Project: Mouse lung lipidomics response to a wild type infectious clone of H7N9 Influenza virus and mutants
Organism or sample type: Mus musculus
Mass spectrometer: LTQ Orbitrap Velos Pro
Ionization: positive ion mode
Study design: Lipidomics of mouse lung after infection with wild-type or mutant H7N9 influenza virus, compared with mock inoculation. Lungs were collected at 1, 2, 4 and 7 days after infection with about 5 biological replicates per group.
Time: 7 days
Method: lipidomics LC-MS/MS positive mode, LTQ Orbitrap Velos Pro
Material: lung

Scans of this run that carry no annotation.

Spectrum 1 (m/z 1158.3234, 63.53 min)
mass | int
:-: | :-:
1141.2771 | 17
1140.2499 | 37
996.9736 | 14
834.5111 | 16
519.2239 | 14
503.2177 | 20
445.0794 | 100
429.1355 | 78
371.0996 | 75
355.1378 | 92
341.0845 | 48
325.0762 | 20
281.1423 | 16
267.0366 | 27

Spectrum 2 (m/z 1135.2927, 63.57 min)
mass | int
:-: | :-:
1135.3010 | 100
448.0788 | 9
447.1346 | 14
446.2016 | 7
445.1402 | 8
432.1187 | 7
373.1109 | 11
372.1130 | 10
371.0956 | 9
358.0768 | 8
357.0785 | 13
356.0693 | 9
355.1142 | 10
342.9987 | 8

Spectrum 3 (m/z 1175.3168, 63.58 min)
mass | int
:-: | :-:
1158.0469 | 49
1157.1179 | 100
1140.2791 | 42
1126.4863 | 32
1112.2822 | 35
1075.9948 | 34
1045.5344 | 39
1034.6329 | 54
1033.8688 | 34
824.2216 | 46
652.3923 | 33
548.3939 | 29
355.1653 | 72
338.3128 | 32

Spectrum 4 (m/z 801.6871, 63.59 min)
mass | int
:-: | :-:
783.7399 | 17
660.6715 | 17
184.8925 | 4
184.0068 | 100

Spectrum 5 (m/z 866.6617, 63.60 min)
mass | int
:-: | :-:
848.8604 | 3
807.6809 | 10
806.6301 | 6
784.6013 | 4
725.6056 | 3
681.6327 | 15
237.0274 | 4
183.9823 | 100

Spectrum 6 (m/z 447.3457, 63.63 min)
mass | int
:-: | :-:
431.0925 | 11
307.1530 | 30
289.0580 | 100
148.9563 | 6
141.0669 | 74
99.1045 | 15

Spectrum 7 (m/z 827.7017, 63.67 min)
mass | int
:-: | :-:
809.8113 | 37
769.6553 | 3
768.6346 | 7
767.6703 | 3
686.7168 | 41
685.7267 | 4
185.0125 | 4
184.0407 | 100

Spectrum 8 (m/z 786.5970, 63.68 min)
mass | int
:-: | :-:
768.7367 | 8
767.7189 | 5
727.5490 | 8
726.5760 | 19
645.6464 | 38
601.5730 | 6
393.2979 | 4
392.2697 | 5
391.2884 | 4
390.3351 | 3
183.9947 | 100

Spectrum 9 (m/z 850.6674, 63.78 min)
mass | int
:-: | :-:
832.7971 | 3
807.6682 | 40
792.3875 | 5
791.6866 | 80
790.6816 | 37
727.6578 | 3
709.7036 | 91
667.7125 | 4
184.0191 | 100

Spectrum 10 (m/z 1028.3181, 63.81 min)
mass | int
:-: | :-:
311.0970 | 6
239.0755 | 17
238.0794 | 21
237.0788 | 100
223.0630 | 6
163.0609 | 4

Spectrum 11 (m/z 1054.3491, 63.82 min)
mass | int
:-: | :-:
1037.0394 | 13
1036.0322 | 40
1007.9254 | 10
995.2676 | 10
977.3680 | 100
976.5754 | 17
755.2795 | 17
503.2082 | 11
429.0758 | 17
403.3101 | 13
355.0950 | 46
341.0838 | 19
281.0938 | 19
237.0837 | 9

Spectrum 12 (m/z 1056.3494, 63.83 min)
mass | int
:-: | :-:
1038.9628 | 24
1038.1368 | 38
996.0386 | 10
982.0779 | 8
979.2537 | 100
978.3059 | 18
910.4850 | 7
816.7075 | 7
445.1090 | 9
433.2173 | 9
429.1092 | 16
356.0728 | 7
355.1465 | 30
281.1494 | 14

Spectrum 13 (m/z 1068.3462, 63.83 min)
mass | int
:-: | :-:
1052.1281 | 100
1051.0581 | 37
1012.9949 | 20
1012.3118 | 46
1009.8242 | 23
976.1866 | 23
844.5107 | 21
802.7500 | 49
759.6663 | 19
758.7299 | 20
721.8853 | 24
636.4771 | 19
635.6451 | 31
417.2870 | 37

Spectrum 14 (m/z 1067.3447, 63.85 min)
mass | int
:-: | :-:
1050.9080 | 62
1050.1561 | 97
1012.5496 | 100
1011.6514 | 79
1010.1119 | 75
1007.1648 | 59
861.3555 | 56
801.6532 | 52
786.6488 | 79
447.6877 | 61
441.2139 | 53
418.4061 | 59
417.3492 | 52
337.3601 | 54

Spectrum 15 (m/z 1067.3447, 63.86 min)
mass | int
:-: | :-:
1049.8339 | 36
1048.9722 | 65
1011.6863 | 71
1006.2163 | 38
1003.9176 | 35
993.0176 | 24
830.9248 | 47
801.5275 | 34
786.5624 | 51
760.3770 | 28
757.6125 | 100
635.5778 | 74
428.3955 | 55
417.4111 | 30

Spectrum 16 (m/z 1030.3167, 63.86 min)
mass | int
:-: | :-:
470.1387 | 5
323.9860 | 3
313.0937 | 6
311.0979 | 6
271.3085 | 3
250.9761 | 4
240.0785 | 6
239.0757 | 46
238.0795 | 38
237.0788 | 100
223.0631 | 4
115.1157 | 4
113.9104 | 3

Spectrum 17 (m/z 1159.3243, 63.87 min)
mass | int
:-: | :-:
1143.2721 | 40
1126.2305 | 41
1112.3959 | 100
955.6309 | 28
874.2051 | 31
656.6753 | 34
535.3447 | 28
430.1299 | 44
429.1090 | 34
372.1417 | 37
371.1409 | 49
356.1841 | 48
355.0725 | 48
343.0212 | 29

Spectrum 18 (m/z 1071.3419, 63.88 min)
mass | int
:-: | :-:
1054.1400 | 37
1052.9927 | 23
1011.1196 | 53
983.0914 | 24
504.1435 | 30
503.2936 | 30
446.0796 | 58
445.1288 | 64
430.1054 | 28
429.3457 | 27
371.1650 | 100
355.9489 | 27
355.1243 | 50
342.0377 | 29

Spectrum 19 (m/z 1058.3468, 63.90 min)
mass | int
:-: | :-:
1040.8577 | 24
998.6561 | 7
981.2863 | 100
980.0613 | 15
978.0637 | 7
829.0752 | 8
827.6740 | 9
822.0518 | 10
802.3531 | 7
786.5918 | 13
679.1788 | 8
607.1367 | 8
426.0286 | 13
341.2984 | 13

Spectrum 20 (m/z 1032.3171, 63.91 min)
mass | int
:-: | :-:
809.5096 | 7
715.5154 | 6
641.3709 | 6
638.8573 | 5
635.8547 | 6
562.1440 | 6
531.2769 | 7
362.1668 | 6
241.0704 | 11
240.0773 | 23
239.0756 | 78
238.0795 | 54
237.0789 | 100
161.2093 | 6

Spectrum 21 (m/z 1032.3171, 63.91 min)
mass | int
:-: | :-:
983.2820 | 100
982.5021 | 16
981.4440 | 3
238.9669 | 4
237.0595 | 3

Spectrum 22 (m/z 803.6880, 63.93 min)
mass | int
:-: | :-:
785.7252 | 23
784.7865 | 7
760.5613 | 25
759.5077 | 17
744.7104 | 3
679.5984 | 8
662.6665 | 51
661.7355 | 7
185.9640 | 8
184.9394 | 24
183.9712 | 100

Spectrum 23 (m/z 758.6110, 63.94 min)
mass | int
:-: | :-:
740.7094 | 33
699.5676 | 9
617.6210 | 14
503.0865 | 14
429.0805 | 7
420.3250 | 54
395.3657 | 15
392.3056 | 100
390.3009 | 16
367.3338 | 24
364.2773 | 39
339.2893 | 12
281.0511 | 15
184.0224 | 36

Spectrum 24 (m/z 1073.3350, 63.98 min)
mass | int
:-: | :-:
1056.0375 | 46
1055.1222 | 51
447.1684 | 60
446.1273 | 47
445.1816 | 92
431.1627 | 47
429.2329 | 47
373.0884 | 53
372.2932 | 65
371.1481 | 100
356.1899 | 44
355.1059 | 54
342.0322 | 48
341.0977 | 67

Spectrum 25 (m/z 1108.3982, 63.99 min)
mass | int
:-: | :-:
1092.1008 | 100
1091.0438 | 90
1049.8792 | 77
1048.8439 | 48
1021.9113 | 27
978.0272 | 40
968.0864 | 38
938.1477 | 29
911.0543 | 22
835.8824 | 27
767.7567 | 19
715.7132 | 19
577.5024 | 20
459.3776 | 27

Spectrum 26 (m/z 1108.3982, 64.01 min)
mass | int
:-: | :-:
1091.1107 | 100
1090.2538 | 61
1065.1665 | 23
1059.8953 | 21
986.2437 | 23
894.9795 | 23
860.7257 | 20
852.6140 | 32
835.7612 | 33
796.6530 | 38
758.1298 | 25
477.3983 | 38
450.0675 | 21
337.0988 | 21

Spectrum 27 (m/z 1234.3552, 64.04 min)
mass | int
:-: | :-:
1216.1918 | 7
1199.4985 | 13
1185.2946 | 100
1184.6483 | 18
1176.5461 | 7
1132.9648 | 9
993.3662 | 11
978.6948 | 7
429.2300 | 53
357.2050 | 7
355.1440 | 30
341.1128 | 10
325.0358 | 8
267.0703 | 8

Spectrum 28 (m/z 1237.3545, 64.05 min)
mass | int
:-: | :-:
1219.1523 | 8
1202.5159 | 28
1188.3981 | 100
1187.3633 | 33
1162.9727 | 10
816.8459 | 11
630.3958 | 10
579.2021 | 6
506.0074 | 8
430.1373 | 17
393.4225 | 6
357.2244 | 8
344.0075 | 11
341.0780 | 20

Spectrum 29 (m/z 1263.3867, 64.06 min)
mass | int
:-: | :-:
1201.3713 | 85
1187.3824 | 94
505.2117 | 49
504.2464 | 43
503.0770 | 29
431.1451 | 66
430.0803 | 79
429.0692 | 86
356.9690 | 26
356.0454 | 25
355.0829 | 100
341.1414 | 30
324.9940 | 36
281.0055 | 47

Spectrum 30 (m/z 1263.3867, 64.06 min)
mass | int
:-: | :-:
1200.4530 | 44
1186.4823 | 34
1185.6838 | 24
504.1909 | 32
503.1928 | 48
430.1452 | 41
429.1428 | 100
371.0289 | 22
356.1156 | 32
355.0527 | 46
341.1578 | 35
282.1319 | 20
281.1372 | 21
267.1228 | 29

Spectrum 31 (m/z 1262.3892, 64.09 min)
mass | int
:-: | :-:
1244.7196 | 10
1227.8262 | 10
1199.3302 | 16
1185.3170 | 90
607.3987 | 8
577.1649 | 22
503.1385 | 73
445.2389 | 32
429.0022 | 100
415.0530 | 29
371.1346 | 65
355.1568 | 82
341.0436 | 49
281.0423 | 16

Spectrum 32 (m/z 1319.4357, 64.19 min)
mass | int
:-: | :-:
1289.5933 | 46
1283.6998 | 100
1242.3257 | 71
1197.8235 | 35
1158.2054 | 36
1098.0773 | 41
1027.1598 | 78
1013.1750 | 39
918.0372 | 46
889.8391 | 31
866.6091 | 32
837.7290 | 86
641.5311 | 32
567.6306 | 50

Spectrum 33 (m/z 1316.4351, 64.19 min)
mass | int
:-: | :-:
1299.0747 | 63
1298.0944 | 60
1272.7394 | 100
1258.5502 | 29
1256.2458 | 28
1255.0468 | 33
1244.3174 | 31
1181.3656 | 30
1117.1343 | 33
1090.8633 | 83
1033.3838 | 36
1009.1571 | 28
919.0874 | 29
810.7300 | 35

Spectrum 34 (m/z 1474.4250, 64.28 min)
mass | int
:-: | :-:
875.5568 | 100
874.5699 | 24
873.5417 | 91
855.3922 | 9
601.7205 | 24
601.0477 | 6
599.6083 | 15

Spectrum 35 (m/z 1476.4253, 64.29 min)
mass | int
:-: | :-:
1327.4110 | 8
878.7013 | 5
877.6357 | 59
876.5969 | 96
875.6152 | 100
874.5958 | 91
873.4922 | 37
858.6487 | 5
622.4532 | 8
603.5966 | 17
602.6345 | 26
601.6343 | 17
600.5502 | 7
599.5585 | 13

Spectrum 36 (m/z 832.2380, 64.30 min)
mass | int
:-: | :-:
415.0365 | 21
400.9846 | 10
359.0283 | 24
355.0696 | 100
344.9762 | 11
341.0179 | 17
299.0617 | 45
285.0096 | 26
281.0511 | 35
239.0947 | 20
225.0428 | 18
221.0841 | 41
167.0552 | 7
149.0448 | 32

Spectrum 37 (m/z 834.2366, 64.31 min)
mass | int
:-: | :-:
359.0281 | 26
357.0670 | 63
356.0700 | 50
355.0693 | 100
301.0584 | 22
300.0616 | 22
299.0615 | 47
285.0093 | 31
281.0509 | 42
239.0943 | 28
225.0427 | 24
221.0838 | 60
184.0730 | 31
149.0446 | 57

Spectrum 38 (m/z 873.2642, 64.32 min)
mass | int
:-: | :-:
855.7983 | 9
854.8910 | 17
830.8535 | 4
815.6053 | 7
814.6425 | 61
813.6327 | 100
790.5247 | 4
731.7063 | 4
687.9545 | 7
599.6771 | 43
589.7377 | 3

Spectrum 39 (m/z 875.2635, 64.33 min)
mass | int
:-: | :-:
857.8920 | 8
856.9126 | 14
846.1293 | 6
832.7267 | 65
831.6503 | 100
829.9055 | 9
816.9128 | 14
815.7812 | 25
799.7498 | 6
751.6260 | 6
734.6906 | 42
733.7356 | 96
601.6964 | 20
600.6958 | 11

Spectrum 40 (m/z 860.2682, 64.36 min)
mass | int
:-: | :-:
841.9218 | 46
816.7018 | 26
815.3724 | 29
801.7148 | 100
800.6394 | 45
773.6178 | 39
772.6136 | 49
719.7810 | 21
677.7366 | 23
675.6218 | 48
674.6525 | 30
652.7640 | 19
355.1267 | 37
208.0307 | 27

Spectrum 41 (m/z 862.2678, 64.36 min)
mass | int
:-: | :-:
844.8704 | 15
843.8511 | 9
803.7065 | 75
802.6726 | 100
775.6594 | 8
764.7473 | 8
695.6049 | 6
679.6326 | 16
678.6011 | 7
677.6245 | 34
655.5553 | 22
399.1414 | 7
355.0051 | 6
208.0152 | 7

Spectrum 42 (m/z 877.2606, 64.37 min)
mass | int
:-: | :-:
859.6923 | 12
858.7974 | 5
834.7256 | 18
833.7202 | 21
818.8092 | 8
817.6379 | 9
736.6792 | 82
735.6349 | 100
733.8678 | 5
621.5775 | 7
429.4203 | 5
371.0761 | 7
185.0003 | 6
184.0264 | 62

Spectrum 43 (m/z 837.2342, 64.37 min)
mass | int
:-: | :-:
778.6652 | 86
777.6703 | 100
776.6787 | 7
652.6573 | 8
651.5922 | 12
506.1126 | 7
359.0576 | 20
358.0542 | 36
357.0655 | 55
356.0605 | 27
355.0749 | 20
283.0187 | 10
282.0191 | 8
281.0156 | 9

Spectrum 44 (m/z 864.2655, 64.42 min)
mass | int
:-: | :-:
817.1928 | 6
744.4503 | 6
682.2239 | 5
681.5756 | 31
659.5908 | 13
207.9975 | 15
206.9126 | 6
184.0730 | 100
179.9707 | 7
146.9816 | 41
98.0751 | 6

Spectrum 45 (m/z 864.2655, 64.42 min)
mass | int
:-: | :-:
845.7561 | 4
819.3298 | 3
806.4170 | 6
805.6500 | 100
804.6869 | 22
803.4543 | 3
782.9064 | 3
723.9026 | 3
722.7345 | 4
681.7721 | 11
681.1412 | 4
679.6394 | 10
678.5576 | 8
184.0657 | 10

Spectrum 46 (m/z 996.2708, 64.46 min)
mass | int
:-: | :-:
681.2099 | 5
607.1782 | 7
503.2077 | 5
459.1828 | 7
445.1166 | 8
429.0964 | 9
385.2021 | 6
371.1066 | 11
355.1298 | 15
311.1130 | 14
281.0544 | 6
267.0559 | 4
237.0572 | 100
207.0454 | 5

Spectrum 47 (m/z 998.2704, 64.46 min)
mass | int
:-: | :-:
311.1000 | 4
239.0749 | 15
238.0795 | 21
237.0787 | 100
223.0641 | 4

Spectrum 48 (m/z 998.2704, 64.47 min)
mass | int
:-: | :-:
980.0068 | 7
683.2645 | 11
503.1577 | 6
461.1263 | 8
445.1747 | 7
371.1622 | 10
357.1046 | 7
355.0565 | 17
311.1205 | 22
281.0958 | 8
266.9901 | 8
239.0391 | 26
238.0041 | 38
237.0384 | 100

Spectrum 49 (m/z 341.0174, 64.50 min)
mass | int
:-: | :-:
325.9521 | 25
324.9735 | 59
323.2499 | 32
322.2933 | 11
285.3360 | 100
281.3152 | 17
267.2553 | 54
249.3050 | 16
151.1776 | 6
137.0705 | 17
123.1105 | 20
111.1247 | 16
97.1147 | 31
95.1207 | 22

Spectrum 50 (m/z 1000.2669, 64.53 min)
mass | int
:-: | :-:
571.4553 | 4
539.4363 | 3
463.4680 | 3
311.0974 | 4
297.8333 | 3
295.0051 | 4
283.0422 | 4
240.0762 | 7
239.0756 | 32
238.0799 | 37
237.0791 | 100
233.8306 | 3
223.0625 | 4
139.0307 | 3

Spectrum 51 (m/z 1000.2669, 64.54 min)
mass | int
:-: | :-:
982.4718 | 10
968.1095 | 11
837.8896 | 9
447.1965 | 11
373.1744 | 11
357.1519 | 10
355.1463 | 10
343.0804 | 9
313.1682 | 14
311.2411 | 18
240.1326 | 18
239.0701 | 68
238.1132 | 58
237.0137 | 100

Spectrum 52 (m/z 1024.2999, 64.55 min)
mass | int
:-: | :-:
1006.9358 | 26
1005.9658 | 100
980.6581 | 22
965.7990 | 13
961.8251 | 18
935.9889 | 15
889.0537 | 18
836.9265 | 15
835.6958 | 19
799.9875 | 14
782.6591 | 16
729.6592 | 13
523.2415 | 14
417.3735 | 18

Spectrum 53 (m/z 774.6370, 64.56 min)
mass | int
:-: | :-:
774.6340 | 8
756.8290 | 11
731.5226 | 14
650.6143 | 5
633.6492 | 52
633.0367 | 4
390.2658 | 8
183.9727 | 100

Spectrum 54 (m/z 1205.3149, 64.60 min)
mass | int
:-: | :-:
1169.0410 | 37
922.1953 | 22
519.2286 | 27
446.9598 | 24
446.2840 | 33
445.1266 | 100
429.0790 | 67
372.1366 | 56
371.0797 | 75
356.0179 | 82
355.1897 | 76
340.9609 | 56
281.9503 | 28
267.0250 | 30

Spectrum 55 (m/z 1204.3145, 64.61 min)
mass | int
:-: | :-:
1186.1185 | 32
1145.1414 | 16
519.2500 | 44
503.1991 | 23
445.1774 | 91
429.0687 | 61
371.0511 | 69
355.0357 | 100
340.9905 | 74
324.9206 | 16
281.1058 | 16
267.8524 | 16
267.0258 | 29
251.1148 | 21

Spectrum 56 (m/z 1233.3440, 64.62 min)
mass | int
:-: | :-:
1216.1216 | 20
1215.2947 | 57
1189.4340 | 23
1173.1741 | 36
1159.3232 | 20
979.7782 | 19
925.9943 | 29
915.2504 | 20
446.1557 | 30
429.1470 | 38
370.9850 | 34
355.1484 | 100
341.0922 | 29
267.9325 | 21

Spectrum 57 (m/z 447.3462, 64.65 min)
mass | int
:-: | :-:
431.1006 | 7
307.1500 | 27
289.7127 | 5
289.0747 | 100
148.9700 | 7
141.0863 | 67
99.0963 | 15

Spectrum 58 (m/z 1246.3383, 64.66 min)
mass | int
:-: | :-:
1228.3389 | 63
1202.0914 | 74
1200.3397 | 96
1158.4774 | 57
1058.0590 | 73
1023.1501 | 48
1002.1570 | 70
1000.9669 | 100
989.7406 | 58
663.4583 | 54
554.5291 | 53
504.3867 | 39
465.4153 | 72
311.1288 | 88

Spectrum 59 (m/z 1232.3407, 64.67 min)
mass | int
:-: | :-:
1214.2858 | 100
1200.5485 | 18
1199.8416 | 29
1138.2446 | 31
1005.2986 | 17
836.8842 | 28
835.9209 | 24
825.8198 | 25
615.4540 | 21
445.2333 | 63
429.1868 | 47
371.1202 | 36
355.1818 | 38
345.8812 | 15

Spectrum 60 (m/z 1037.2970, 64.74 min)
mass | int
:-: | :-:
1021.0851 | 20
1020.0663 | 100
1018.8988 | 57
1001.6012 | 13
977.8738 | 35
961.8955 | 12
948.8826 | 14
895.7687 | 11
891.7236 | 12
890.7687 | 16
788.2206 | 13
756.6709 | 11
656.8502 | 11
605.5727 | 10

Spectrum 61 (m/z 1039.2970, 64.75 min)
mass | int
:-: | :-:
1022.0865 | 80
1021.0638 | 50
1004.0918 | 13
1003.1509 | 27
999.6283 | 13
993.8993 | 12
981.3241 | 23
979.6599 | 30
951.7769 | 13
868.7921 | 13
835.8009 | 100
655.6334 | 16
615.6628 | 14
319.2904 | 12

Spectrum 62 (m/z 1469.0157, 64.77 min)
mass | int
:-: | :-:
1315.0674 | 24
1188.5312 | 27
896.5846 | 100
895.5253 | 33
880.5389 | 22
878.6768 | 69
870.6118 | 56
869.5793 | 72
868.5276 | 38
838.8214 | 24
749.7980 | 31
735.6936 | 51
600.5048 | 23
598.6829 | 23

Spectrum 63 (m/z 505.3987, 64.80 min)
mass | int
:-: | :-:
496.9582 | 8
488.3474 | 22
487.4026 | 100
469.4184 | 9
460.3019 | 40
447.3300 | 13
445.3710 | 12
442.3924 | 9
417.0288 | 19
416.1021 | 8
283.0044 | 48
281.9908 | 19
281.0803 | 27
221.0976 | 10

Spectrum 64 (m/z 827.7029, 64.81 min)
mass | int
:-: | :-:
809.7788 | 20
768.6373 | 9
767.6635 | 21
686.6763 | 15
185.0093 | 3
183.9822 | 100

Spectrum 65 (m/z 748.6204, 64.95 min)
mass | int
:-: | :-:
748.6293 | 4
730.4941 | 4
607.5991 | 11
385.3390 | 8
364.2598 | 15
184.9130 | 4
184.0126 | 100

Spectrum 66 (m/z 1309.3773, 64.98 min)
mass | int
:-: | :-:
1275.5114 | 46
1274.2710 | 12
1261.2380 | 100
1250.5945 | 10
1246.2277 | 15
1086.2938 | 13
1054.0437 | 13
864.7699 | 10
788.0161 | 11
597.2981 | 21
505.0653 | 21
503.2148 | 10
431.1890 | 10
371.1296 | 19

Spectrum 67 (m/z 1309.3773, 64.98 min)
mass | int
:-: | :-:
1292.0464 | 22
1291.2902 | 38
1278.7557 | 15
1274.6665 | 25
1261.2090 | 15
1260.4088 | 100
1248.5760 | 19
970.9760 | 15
725.5894 | 24
521.3882 | 12
429.1656 | 18
355.1474 | 25
326.8863 | 29
281.0343 | 43

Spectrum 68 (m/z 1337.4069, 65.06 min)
mass | int
:-: | :-:
1275.2034 | 31
1261.3630 | 23
801.3645 | 20
673.4808 | 21
505.0721 | 36
504.2115 | 23
503.1247 | 37
445.1435 | 18
431.1821 | 40
430.1644 | 36
429.1338 | 85
357.1771 | 26
355.2465 | 100
341.0806 | 21

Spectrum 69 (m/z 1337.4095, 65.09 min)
mass | int
:-: | :-:
1274.3409 | 45
1260.3237 | 62
1243.5438 | 20
577.1785 | 17
503.2150 | 38
430.1970 | 41
429.1479 | 54
371.2506 | 17
356.0890 | 49
355.0611 | 100
342.1335 | 17
341.0189 | 30
297.0321 | 18
281.1561 | 37

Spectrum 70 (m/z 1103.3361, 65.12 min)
mass | int
:-: | :-:
312.0971 | 3
311.0982 | 4
240.0770 | 3
239.0751 | 21
238.0794 | 35
237.0787 | 100
223.0632 | 4
163.0596 | 3

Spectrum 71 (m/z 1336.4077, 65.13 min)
mass | int
:-: | :-:
1318.3794 | 8
1273.4552 | 61
1259.4030 | 31
1258.4089 | 15
1037.3184 | 10
504.3448 | 11
503.1462 | 69
445.1472 | 14
429.1391 | 100
415.0900 | 12
371.1196 | 22
355.0659 | 84
340.9556 | 32
281.0192 | 43

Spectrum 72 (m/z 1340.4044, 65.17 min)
mass | int
:-: | :-:
1277.3822 | 100
1263.5293 | 71
1261.9012 | 36
796.9048 | 28
506.2167 | 38
504.2286 | 57
503.1041 | 69
431.1974 | 63
430.1324 | 38
429.0092 | 24
358.0883 | 29
357.1185 | 31
355.0928 | 98
282.0714 | 42

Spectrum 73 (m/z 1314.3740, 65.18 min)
mass | int
:-: | :-:
1279.3601 | 38
1265.2754 | 100
1264.2327 | 7
1263.1171 | 14
577.9739 | 16
507.9310 | 15
503.2297 | 9
430.9090 | 20
360.2263 | 11
355.9422 | 8
281.0499 | 28

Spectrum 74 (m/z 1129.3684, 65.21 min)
mass | int
:-: | :-:
1113.7284 | 10
1085.9094 | 14
1084.8668 | 42
1081.5856 | 11
1053.3998 | 100
972.1362 | 11
831.4540 | 10
757.4202 | 11
748.8356 | 15
503.2422 | 18
371.1722 | 20
281.1639 | 11
267.0297 | 10
237.1847 | 10

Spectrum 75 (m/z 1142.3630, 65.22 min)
mass | int
:-: | :-:
1124.9877 | 14
1069.0651 | 12
1042.0376 | 100
979.7722 | 28
954.0023 | 18
891.3763 | 39
810.0879 | 54
799.5804 | 16
755.7753 | 20
715.8806 | 31
607.0020 | 23
567.5391 | 22
534.9737 | 31
488.3605 | 31

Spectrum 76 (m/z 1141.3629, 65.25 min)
mass | int
:-: | :-:
1124.1757 | 100
1123.3168 | 36
1104.8785 | 48
1083.9750 | 75
1082.8051 | 47
1079.2754 | 42
898.1268 | 32
885.4175 | 30
838.1731 | 42
773.7926 | 47
662.6885 | 43
635.9557 | 38
531.5195 | 50
471.2547 | 31

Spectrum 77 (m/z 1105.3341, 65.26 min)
mass | int
:-: | :-:
1000.9623 | 3
650.4973 | 3
507.8932 | 4
339.6602 | 3
240.0761 | 10
239.0755 | 47
238.0796 | 45
237.0787 | 100
223.0648 | 7
107.9263 | 3
103.0213 | 4
101.0015 | 4

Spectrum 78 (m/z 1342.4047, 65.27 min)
mass | int
:-: | :-:
1323.4978 | 31
1279.4712 | 100
507.0278 | 35
506.1196 | 69
504.1744 | 82
432.0861 | 32
431.2042 | 34
430.2162 | 45
371.3160 | 28
358.0873 | 55
357.0865 | 28
355.0705 | 53
344.9678 | 37
325.8764 | 39

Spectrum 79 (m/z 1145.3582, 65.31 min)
mass | int
:-: | :-:
1127.0156 | 100
1086.8817 | 31
1072.1299 | 26
1068.9034 | 20
1057.0452 | 22
1054.4860 | 21
966.3585 | 23
839.1542 | 22
535.4103 | 23
518.2959 | 31
445.9973 | 40
429.0837 | 29
371.1580 | 37
304.2932 | 20

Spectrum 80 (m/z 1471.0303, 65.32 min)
mass | int
:-: | :-:
1454.3860 | 33
1439.5551 | 47
906.6870 | 21
898.5864 | 76
897.3999 | 40
895.4674 | 56
880.7656 | 20
878.4823 | 23
872.5668 | 100
854.8910 | 23
852.7814 | 21
850.5693 | 24
600.5854 | 31
574.7684 | 41

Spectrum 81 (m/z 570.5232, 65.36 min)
mass | int
:-: | :-:
561.6282 | 6
553.5428 | 100
552.5265 | 54
525.4807 | 20
507.4475 | 39
489.4907 | 21
482.2118 | 8
471.3500 | 6
371.2254 | 11
315.3759 | 6
313.1857 | 6
311.3824 | 10
267.1198 | 6
253.1941 | 6

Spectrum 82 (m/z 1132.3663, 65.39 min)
mass | int
:-: | :-:
1114.9927 | 42
1114.0083 | 100
1087.9447 | 29
1087.2595 | 46
1073.2991 | 37
1072.2050 | 62
1069.0908 | 35
1058.9714 | 29
1055.4331 | 78
1036.2756 | 45
741.8389 | 32
548.4709 | 28
445.2200 | 30
355.1282 | 25

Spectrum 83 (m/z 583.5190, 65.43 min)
mass | int
:-: | :-:
566.5329 | 27
565.6203 | 48
548.7022 | 12
538.6058 | 7
525.5398 | 15
523.5201 | 56
520.5770 | 9
411.1277 | 8
327.3279 | 79
285.1884 | 100
270.3013 | 11
269.2918 | 12
267.2502 | 69
155.0455 | 8

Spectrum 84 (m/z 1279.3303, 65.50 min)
mass | int
:-: | :-:
520.1572 | 21
519.2163 | 26
446.0957 | 31
445.2961 | 66
430.1948 | 69
429.1960 | 50
372.1658 | 34
371.1570 | 100
355.1109 | 98
341.0919 | 26
325.0038 | 42
282.0920 | 21
281.2056 | 35
266.9366 | 36

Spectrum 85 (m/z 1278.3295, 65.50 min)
mass | int
:-: | :-:
1260.4507 | 23
1097.4901 | 8
952.2892 | 9
878.3953 | 8
519.2155 | 13
503.2657 | 23
445.1676 | 68
429.1255 | 71
371.2330 | 100
355.1814 | 50
340.9945 | 70
325.0841 | 33
281.0016 | 35
267.0292 | 13

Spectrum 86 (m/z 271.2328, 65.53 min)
mass | int
:-: | :-:
229.2073 | 30
215.1289 | 100
214.1286 | 57
201.1057 | 32
200.0953 | 24
191.1709 | 33
190.1512 | 27
189.0915 | 24
188.0826 | 25
177.1577 | 28
176.1215 | 36
175.1576 | 34
159.0950 | 25
94.0637 | 28

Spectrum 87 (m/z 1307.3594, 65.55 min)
mass | int
:-: | :-:
1247.2472 | 63
1205.6411 | 49
970.9719 | 52
910.9683 | 53
892.9530 | 51
883.8015 | 60
536.4472 | 40
446.1260 | 44
445.0091 | 66
430.1032 | 100
356.0549 | 40
355.0780 | 82
348.3181 | 41
340.8891 | 46

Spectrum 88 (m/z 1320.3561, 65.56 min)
mass | int
:-: | :-:
1294.1476 | 48
1265.0138 | 38
1109.9469 | 38
1091.8115 | 85
1067.3523 | 36
1025.2040 | 56
985.5244 | 37
905.4230 | 56
888.9351 | 72
784.5957 | 46
712.4515 | 56
669.6193 | 100
632.9749 | 60
462.4360 | 45

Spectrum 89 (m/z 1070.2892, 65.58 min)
mass | int
:-: | :-:
533.2764 | 5
459.1833 | 8
445.1240 | 6
429.0784 | 9
385.1855 | 7
371.0657 | 9
356.0637 | 8
355.0219 | 12
341.0387 | 6
312.1625 | 7
311.0463 | 17
281.0183 | 8
238.0085 | 28
237.0025 | 100

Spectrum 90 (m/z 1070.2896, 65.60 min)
mass | int
:-: | :-:
755.2333 | 6
681.2969 | 8
607.1251 | 8
533.2622 | 7
459.1851 | 9
445.1710 | 7
429.0500 | 14
385.0847 | 9
371.1201 | 12
355.0036 | 17
340.9775 | 7
311.0236 | 23
280.9756 | 6
236.9653 | 100

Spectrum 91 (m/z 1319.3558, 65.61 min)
mass | int
:-: | :-:
1302.3444 | 38
1301.3246 | 100
1197.3136 | 28
1178.2310 | 20
1147.7216 | 22
1131.4382 | 33
929.8013 | 30
901.7996 | 30
789.2893 | 30
785.6804 | 28
698.8571 | 22
673.5524 | 27
646.6097 | 21
630.6047 | 21
